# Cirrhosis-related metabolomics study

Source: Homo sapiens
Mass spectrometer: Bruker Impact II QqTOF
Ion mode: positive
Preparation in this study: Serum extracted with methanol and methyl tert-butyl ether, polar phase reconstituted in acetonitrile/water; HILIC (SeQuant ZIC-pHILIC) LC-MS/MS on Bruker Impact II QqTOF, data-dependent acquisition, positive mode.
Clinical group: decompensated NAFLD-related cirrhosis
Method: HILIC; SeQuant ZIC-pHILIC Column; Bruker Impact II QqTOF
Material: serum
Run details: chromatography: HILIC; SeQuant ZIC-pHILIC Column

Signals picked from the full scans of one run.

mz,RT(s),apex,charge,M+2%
172.0986,472,6.7e2,-,-
744.5506,472,4.4e2,-,-
380.2572,474,1.3e3,-,-
428.2768,474,7.7e2,-,-
135.0652,474,4.8e2,-,-
166.0855,475,2.1e3,-,-
413.1415,475,1.1e3,-,-
202.1549,478,2.1e3,-,-
105.0553,478,1.8e3,-,-
331.1299,478,6.3e2,-,-
454.2930,478,6.1e2,-,-
240.0910,478,5.1e2,-,-
430.2933,481,7.7e2,-,-
478.2949,481,4.5e2,-,-
639.4389,482,7.8e2,-,-
189.0855,482,7.5e2,-,-
465.2363,485,1.0e3,-,-
204.0868,488,1.8e3,-,-
232.0632,488,9.0e2,-,-
148.0608,488,7.7e2,-,-
140.0684,491,1.6e3,-,-
176.1397,491,1.4e3,-,-
106.0504,494,9.5e2,-,-
155.0452,497,1.7e3,-,-
102.0552,497,6.5e2,-,-
202.1185,497,1.0e3,-,-
348.1288,497,5.4e2,-,-
137.0603,499,4.7e2,-,-
217.1179,501,1.1e3,-,-
757.5599,501,5.4e2,-,-
228.1951,501,5.4e2,-,-
247.1280,502,5.4e2,-,-
84.0808,503,1.3e3,-,-
482.3263,503,4.0e2,-,-
258.1072,505,1.0e3,-,-
128.0712,506,4.1e2,-,-
144.9823,507,6.0e2,-,-
482.3596,507,4.8e2,-,-
201.0881,507,4.1e2,-,-
810.5953,508,8.1e2,-,-
